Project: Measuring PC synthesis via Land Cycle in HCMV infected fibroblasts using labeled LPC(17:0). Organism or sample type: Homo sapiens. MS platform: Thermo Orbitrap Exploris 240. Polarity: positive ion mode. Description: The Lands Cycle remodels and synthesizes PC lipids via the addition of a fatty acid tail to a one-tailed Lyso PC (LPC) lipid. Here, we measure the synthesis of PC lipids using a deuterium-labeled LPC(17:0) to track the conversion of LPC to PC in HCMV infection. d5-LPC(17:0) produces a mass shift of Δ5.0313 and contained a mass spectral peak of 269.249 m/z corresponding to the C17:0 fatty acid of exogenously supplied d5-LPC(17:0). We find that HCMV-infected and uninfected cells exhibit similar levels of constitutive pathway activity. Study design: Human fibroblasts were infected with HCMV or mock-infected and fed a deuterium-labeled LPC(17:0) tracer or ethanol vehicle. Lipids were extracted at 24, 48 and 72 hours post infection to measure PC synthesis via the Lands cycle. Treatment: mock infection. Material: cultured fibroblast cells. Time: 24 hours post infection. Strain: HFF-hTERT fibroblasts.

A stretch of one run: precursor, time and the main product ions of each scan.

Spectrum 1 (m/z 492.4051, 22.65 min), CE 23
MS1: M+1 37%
127.910 90
148.019 100
254.875 77
281.256 77
339.167 67
451.340 83

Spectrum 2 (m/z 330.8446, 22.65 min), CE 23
52.992 86
103.128 77
118.835 81
133.955 83
322.740 100
324.384 75

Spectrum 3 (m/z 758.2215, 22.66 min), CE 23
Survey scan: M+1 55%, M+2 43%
149.045 12
202.089 9
221.085 19
225.043 11
239.096 18
281.051 42
299.062 100
341.018 14
344.977 9
355.070 56
359.029 37
415.036 47
429.088 66
503.107 47

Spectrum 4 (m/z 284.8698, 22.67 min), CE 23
133.993 50
164.920 100

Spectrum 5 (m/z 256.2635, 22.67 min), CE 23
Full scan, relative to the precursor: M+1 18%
256.184 1
256.263 100

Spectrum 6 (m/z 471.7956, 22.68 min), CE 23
80.871 95
124.065 99
334.840 100

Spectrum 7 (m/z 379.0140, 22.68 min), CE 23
50.615 38
78.694 38
91.819 40
100.575 43
109.816 45
146.374 45
152.108 42
174.492 39
228.965 100
251.050 44

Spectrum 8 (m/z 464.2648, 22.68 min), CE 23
122.858 55
143.070 66
202.089 100
214.779 55
299.245 60
327.037 66

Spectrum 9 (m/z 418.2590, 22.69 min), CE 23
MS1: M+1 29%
88.978 94
220.864 94
228.958 94
335.111 96
384.379 100

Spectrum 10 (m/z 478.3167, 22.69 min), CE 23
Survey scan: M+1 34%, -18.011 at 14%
72.951 91
124.150 100
155.009 82
213.184 94
219.866 77
357.971 81

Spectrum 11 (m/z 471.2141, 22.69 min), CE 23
126.041 12
223.739 12
263.965 11
432.779 14
471.215 100

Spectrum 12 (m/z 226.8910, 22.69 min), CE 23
56.028 58
106.960 66
198.775 64
226.890 100

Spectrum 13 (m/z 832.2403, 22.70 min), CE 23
107.967 9
116.943 8
202.089 13
221.085 13
239.095 19
281.052 14
299.061 22
321.820 9
355.070 100
415.037 15
429.088 11
503.108 12
580.453 8
799.978 9

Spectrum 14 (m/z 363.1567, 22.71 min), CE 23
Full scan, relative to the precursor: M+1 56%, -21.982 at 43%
65.004 9
88.978 16
111.956 11
190.980 10
228.960 16
228.972 17
363.157 100

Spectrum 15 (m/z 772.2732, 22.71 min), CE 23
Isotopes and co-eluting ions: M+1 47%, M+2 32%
110.024 62
164.920 79
202.089 100
218.133 69
221.085 65
239.096 85
283.191 65
287.312 61
295.100 72
518.108 60
601.389 69
722.161 64

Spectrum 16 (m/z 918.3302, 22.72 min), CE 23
295.134 93
351.728 84
407.229 73
491.601 73
609.516 71
837.147 100

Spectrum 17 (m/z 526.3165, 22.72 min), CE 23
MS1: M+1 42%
68.900 54
105.918 63
142.877 61
157.969 53
164.921 57
202.089 100
395.725 61

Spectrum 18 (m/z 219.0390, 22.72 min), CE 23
101.052 14
109.084 16
150.176 14
202.090 28
211.230 15
219.039 100

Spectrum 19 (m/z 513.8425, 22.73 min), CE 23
54.707 90
56.537 83
76.751 70
79.697 76
80.918 74
99.253 81
161.553 100
175.416 84
175.768 88
188.272 80
209.905 73
229.458 80
242.097 80
294.517 89

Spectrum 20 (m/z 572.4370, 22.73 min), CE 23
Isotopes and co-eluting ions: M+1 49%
202.090 100
404.253 53
420.349 50
477.216 51

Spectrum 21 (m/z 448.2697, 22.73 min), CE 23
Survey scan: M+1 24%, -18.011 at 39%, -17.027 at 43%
150.950 57
202.089 100
281.224 58
309.717 61

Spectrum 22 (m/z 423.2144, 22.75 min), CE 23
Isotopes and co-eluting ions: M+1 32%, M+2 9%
70.085 5
77.979 5
96.952 5
113.928 5
176.974 4
185.942 4
218.825 5
228.960 6
228.973 6
423.214 100

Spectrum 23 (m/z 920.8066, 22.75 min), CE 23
219.785 73
230.041 82
316.731 72
508.321 78
563.078 69
578.761 75
857.447 78
885.760 84
913.401 72
917.914 100

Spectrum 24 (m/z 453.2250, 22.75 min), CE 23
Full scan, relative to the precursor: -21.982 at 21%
67.077 16
104.907 20
314.205 19
453.225 100

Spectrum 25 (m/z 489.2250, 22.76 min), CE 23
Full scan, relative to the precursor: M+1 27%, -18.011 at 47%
81.071 4
101.064 5
309.769 4
349.218 4
367.262 5
489.225 100

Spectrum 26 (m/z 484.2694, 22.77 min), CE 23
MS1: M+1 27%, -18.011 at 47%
69.041 21
74.068 21
202.078 100
203.081 28
228.965 41
244.020 21
333.819 26
404.303 20
462.769 19
484.275 55

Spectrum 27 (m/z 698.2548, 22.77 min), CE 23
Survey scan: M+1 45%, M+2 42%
118.975 14
145.851 16
164.921 21
172.836 14
202.077 100
241.128 14
295.102 17
327.821 14
412.994 17
472.180 15
624.350 17

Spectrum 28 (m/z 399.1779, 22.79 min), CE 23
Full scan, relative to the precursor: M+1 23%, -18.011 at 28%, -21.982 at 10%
56.896 2
103.032 1
173.101 1
202.077 9
399.177 100

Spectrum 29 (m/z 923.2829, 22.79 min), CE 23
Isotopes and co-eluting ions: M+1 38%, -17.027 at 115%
167.188 5
202.078 32
228.966 12
549.992 6
923.282 100

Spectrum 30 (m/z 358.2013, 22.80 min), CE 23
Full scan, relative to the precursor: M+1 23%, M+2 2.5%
61.927 14
62.075 13
63.928 14
104.067 13
116.876 13
202.078 100
228.962 14
266.898 16

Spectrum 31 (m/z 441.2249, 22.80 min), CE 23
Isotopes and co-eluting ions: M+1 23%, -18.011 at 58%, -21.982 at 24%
161.176 3
202.078 21
203.081 4
206.817 3
326.392 3
441.224 100

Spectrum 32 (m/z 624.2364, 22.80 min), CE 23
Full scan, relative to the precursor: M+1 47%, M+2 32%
88.978 17
153.068 17
202.078 100
228.967 49
353.427 17
422.250 17
450.408 18
502.114 19
548.226 17

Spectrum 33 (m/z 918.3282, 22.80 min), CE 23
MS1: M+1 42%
179.962 18
202.078 100
203.082 17
389.467 18
445.233 18
647.791 17
715.730 19

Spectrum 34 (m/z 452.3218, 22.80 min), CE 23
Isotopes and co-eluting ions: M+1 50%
67.978 20
88.978 28
202.078 100
209.116 20
379.046 20
396.266 20

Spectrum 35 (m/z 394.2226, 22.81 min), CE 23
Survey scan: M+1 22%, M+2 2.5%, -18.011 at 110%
92.032 81
140.141 89
301.887 79
377.233 100

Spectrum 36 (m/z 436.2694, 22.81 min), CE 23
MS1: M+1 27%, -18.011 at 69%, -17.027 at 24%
168.886 49
202.090 100
358.181 53
369.932 45

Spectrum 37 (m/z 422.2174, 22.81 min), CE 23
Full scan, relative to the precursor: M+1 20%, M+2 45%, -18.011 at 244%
137.939 50
198.050 50
202.090 100
222.741 50

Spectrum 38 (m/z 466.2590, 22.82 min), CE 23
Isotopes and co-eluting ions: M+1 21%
77.896 82
105.962 100
140.062 83
174.816 77
417.477 86

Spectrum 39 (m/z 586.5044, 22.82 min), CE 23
148.010 55
228.965 100
340.334 56
354.272 59
578.733 66

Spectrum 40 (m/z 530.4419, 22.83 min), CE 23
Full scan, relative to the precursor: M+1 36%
109.062 73
117.856 83
147.028 73
228.966 100
350.943 79

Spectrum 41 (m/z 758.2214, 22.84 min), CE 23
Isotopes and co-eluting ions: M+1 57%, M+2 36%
88.978 7
149.045 12
221.085 13
225.044 9
239.095 16
281.051 56
295.103 8
299.062 100
341.017 12
355.070 54
359.029 41
415.037 45
429.088 71
503.108 58

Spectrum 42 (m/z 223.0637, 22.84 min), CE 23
106.052 25
202.089 45
217.006 25
223.064 100

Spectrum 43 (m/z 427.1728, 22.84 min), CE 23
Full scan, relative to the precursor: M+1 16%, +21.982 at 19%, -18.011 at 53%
223.111 14
228.961 20
405.892 14
427.173 100

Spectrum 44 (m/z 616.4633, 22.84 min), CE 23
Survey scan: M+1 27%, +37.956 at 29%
97.913 45
202.089 100
226.845 46
227.169 46
228.968 62
264.957 52
424.824 46

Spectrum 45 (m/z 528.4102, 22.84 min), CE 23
151.955 86
156.050 87
172.074 88
393.289 100
476.079 99
511.384 86
513.041 86

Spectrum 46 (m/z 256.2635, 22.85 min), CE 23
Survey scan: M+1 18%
256.263 100

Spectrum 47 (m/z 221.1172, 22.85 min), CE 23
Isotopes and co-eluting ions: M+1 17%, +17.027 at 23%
50.208 6
51.146 7
53.255 7
84.470 7
90.977 18
95.197 6
100.676 7
107.629 7
108.833 6
134.445 8
143.464 7
148.535 6
189.878 8
221.117 100

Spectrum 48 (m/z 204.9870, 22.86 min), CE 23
68.085 16
88.978 21
96.985 14
98.852 13
117.103 13
190.143 14
204.987 100

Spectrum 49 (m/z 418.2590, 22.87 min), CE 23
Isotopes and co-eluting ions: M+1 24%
104.867 83
133.054 91
134.887 76
228.962 90
305.858 100
307.969 86
343.737 91
377.874 84
412.241 88

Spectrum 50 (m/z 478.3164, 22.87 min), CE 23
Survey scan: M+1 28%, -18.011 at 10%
88.978 72
126.054 65
202.089 100
238.930 61
254.310 56
302.862 57

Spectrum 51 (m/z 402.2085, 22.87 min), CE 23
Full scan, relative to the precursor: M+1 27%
51.763 89
56.675 100
70.111 88
97.651 96
112.035 93
121.469 80
123.261 94
160.728 91
177.961 87
187.518 90
191.116 88

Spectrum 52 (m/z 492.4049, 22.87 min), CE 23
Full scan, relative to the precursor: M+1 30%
55.926 51
56.932 60
228.962 100
238.210 44
319.361 51
481.158 51

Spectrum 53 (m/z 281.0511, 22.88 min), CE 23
68.927 36
140.936 32
211.960 35
281.051 100

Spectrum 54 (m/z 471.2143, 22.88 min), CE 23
50.914 15
56.991 14
108.964 14
122.086 13
122.908 15
217.810 14
323.869 15
332.888 16
471.214 100

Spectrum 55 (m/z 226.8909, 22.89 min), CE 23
54.494 98
56.247 89
64.162 80
70.353 71
83.367 78
90.854 82
92.409 87
105.559 78
124.704 83
125.661 82
126.933 82
143.985 82
226.890 100

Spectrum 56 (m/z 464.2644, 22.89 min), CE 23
63.033 53
86.078 47
96.855 50
202.089 100
278.907 56
328.681 48
335.796 51
337.721 48

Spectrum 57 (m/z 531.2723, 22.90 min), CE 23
118.970 26
202.089 54
483.068 28
531.271 100

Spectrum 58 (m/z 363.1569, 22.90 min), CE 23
78.888 11
134.094 12
141.894 13
212.779 12
260.245 11
275.041 12
363.156 100

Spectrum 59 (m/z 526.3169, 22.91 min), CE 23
213.896 99
215.089 90
341.220 99
356.982 100
383.246 93

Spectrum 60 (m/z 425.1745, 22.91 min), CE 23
52.948 16
85.086 15
93.992 18
170.115 15
208.048 14
217.170 15
302.791 16
332.809 17
413.446 16
425.174 100

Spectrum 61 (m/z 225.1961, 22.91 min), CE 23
211.091 11
225.196 100

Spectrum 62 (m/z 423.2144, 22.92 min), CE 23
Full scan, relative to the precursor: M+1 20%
115.856 5
144.063 6
202.090 9
209.223 5
223.992 5
423.214 100

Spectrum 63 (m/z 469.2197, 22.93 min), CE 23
54.070 19
96.080 18
202.090 42
230.757 19
237.069 19
310.178 21
322.773 20
469.220 100

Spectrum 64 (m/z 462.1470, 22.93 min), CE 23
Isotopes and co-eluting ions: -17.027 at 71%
51.276 84
51.782 76
65.878 81
86.211 86
93.684 87
97.438 95
198.353 93
217.637 100
310.372 89

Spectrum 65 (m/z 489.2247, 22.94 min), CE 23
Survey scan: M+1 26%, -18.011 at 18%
86.976 4
128.012 4
128.906 4
167.159 5
202.089 9
343.334 4
389.408 4
400.987 6
408.132 4
445.104 4
456.791 5
489.225 100

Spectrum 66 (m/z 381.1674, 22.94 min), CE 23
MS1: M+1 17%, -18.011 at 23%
67.477 4
78.616 4
106.625 4
113.888 4
138.854 4
381.167 100

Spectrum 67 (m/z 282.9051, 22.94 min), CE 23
133.966 37
163.089 30
228.967 100

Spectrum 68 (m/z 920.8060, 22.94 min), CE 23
104.990 100
106.860 83
126.978 82
492.583 83

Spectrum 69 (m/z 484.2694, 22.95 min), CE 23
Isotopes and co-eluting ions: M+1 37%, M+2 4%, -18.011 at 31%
63.271 41
76.539 38
77.868 43
142.679 35
242.678 45
484.276 100

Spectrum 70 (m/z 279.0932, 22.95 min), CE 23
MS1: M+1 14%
69.990 5
120.862 7
202.089 12
279.093 100

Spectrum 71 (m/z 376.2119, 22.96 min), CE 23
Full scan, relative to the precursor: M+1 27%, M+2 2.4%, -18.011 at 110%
77.880 71
86.071 82
102.063 70
110.876 99
131.126 87
325.061 91
338.322 84
376.212 100

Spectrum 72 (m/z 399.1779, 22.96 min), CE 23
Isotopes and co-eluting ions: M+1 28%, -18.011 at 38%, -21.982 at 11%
57.049 1
88.978 2
93.392 2
99.184 2
99.262 2
109.811 2
120.771 1
206.368 1
324.529 2
399.178 100

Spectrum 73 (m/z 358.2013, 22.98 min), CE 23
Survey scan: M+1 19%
129.024 45
129.837 50
130.153 53
163.851 53
202.089 100
228.964 62

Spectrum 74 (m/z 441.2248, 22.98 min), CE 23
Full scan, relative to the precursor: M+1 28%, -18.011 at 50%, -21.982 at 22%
103.999 2
106.892 2
146.017 3
219.781 2
228.958 3
228.971 5
270.749 3
282.113 2
350.038 3
441.224 100

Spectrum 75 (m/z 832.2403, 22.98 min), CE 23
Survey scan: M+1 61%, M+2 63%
109.901 9
132.175 9
161.133 8
221.084 9
228.965 13
239.095 8
281.051 12
299.062 20
299.966 7
355.070 100
359.030 8
415.037 12
429.090 15
503.107 7

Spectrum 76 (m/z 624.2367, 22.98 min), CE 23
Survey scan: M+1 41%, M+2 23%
77.474 78
82.405 74
98.479 87
101.620 100
153.407 84
281.179 78
391.912 83
546.342 85

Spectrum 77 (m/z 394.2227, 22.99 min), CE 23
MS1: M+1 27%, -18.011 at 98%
99.957 100
118.064 90
327.367 97
375.674 92

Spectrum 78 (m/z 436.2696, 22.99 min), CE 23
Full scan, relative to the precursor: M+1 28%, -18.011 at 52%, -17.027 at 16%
50.252 58
77.850 58
104.840 54
108.506 69
173.777 51
188.452 60
228.969 100
268.640 59
297.116 61

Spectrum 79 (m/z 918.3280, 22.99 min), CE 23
228.967 100
245.224 78
257.741 73
274.903 82
412.407 73
435.238 100
443.213 86
521.185 90
576.094 76
677.946 82

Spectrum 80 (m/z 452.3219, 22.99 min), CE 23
53.927 48
70.086 43
76.949 55
147.133 52
202.090 100
237.297 45
401.097 47
409.402 47
445.156 49

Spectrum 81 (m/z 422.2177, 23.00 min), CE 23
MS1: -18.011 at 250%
53.061 100
83.057 90
86.027 92
88.943 92
116.024 88
144.959 86

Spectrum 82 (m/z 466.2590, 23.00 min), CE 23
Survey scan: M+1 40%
62.884 85
92.120 72
104.927 100
159.868 86
297.072 88

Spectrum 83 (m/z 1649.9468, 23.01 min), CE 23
154.792 59
202.089 100
241.375 49
248.581 62
304.519 60
702.585 58
1288.059 73
1598.969 68

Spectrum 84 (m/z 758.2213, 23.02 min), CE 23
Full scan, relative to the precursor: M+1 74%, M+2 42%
149.045 10
167.056 9
221.085 13
225.044 9
239.096 12
281.051 32
295.104 10
299.061 100
355.070 36
359.029 29
415.036 31
429.088 50
503.108 48
758.220 7

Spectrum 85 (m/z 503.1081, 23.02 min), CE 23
62.991 38
123.011 41
129.052 39
133.016 51
149.045 42
198.076 38
202.089 78
281.051 42
299.061 89
313.918 45
415.037 100
465.759 40
483.655 41
497.015 47

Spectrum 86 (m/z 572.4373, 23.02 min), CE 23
61.834 93
78.390 89
87.691 82
88.978 87
92.968 77
94.578 81
99.171 81
103.536 97
107.805 97
116.527 84
147.261 92
269.970 100

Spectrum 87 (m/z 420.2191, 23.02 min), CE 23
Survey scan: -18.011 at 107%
58.006 44
93.018 41
202.066 100
228.964 71
235.179 46

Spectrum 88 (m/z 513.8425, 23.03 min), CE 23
145.898 16
157.006 16
202.078 100
203.082 21
461.194 15
489.682 16

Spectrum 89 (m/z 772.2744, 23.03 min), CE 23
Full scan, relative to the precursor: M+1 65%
168.106 18
202.078 100
239.253 19
300.235 19
362.108 20
369.121 36
391.703 21
560.300 22

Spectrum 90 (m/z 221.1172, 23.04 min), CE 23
90.977 22
202.078 30
203.083 6
221.117 100

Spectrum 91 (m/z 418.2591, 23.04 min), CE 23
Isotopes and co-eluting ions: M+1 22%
52.952 17
88.978 18
202.078 100
203.082 19
326.245 20
331.789 19
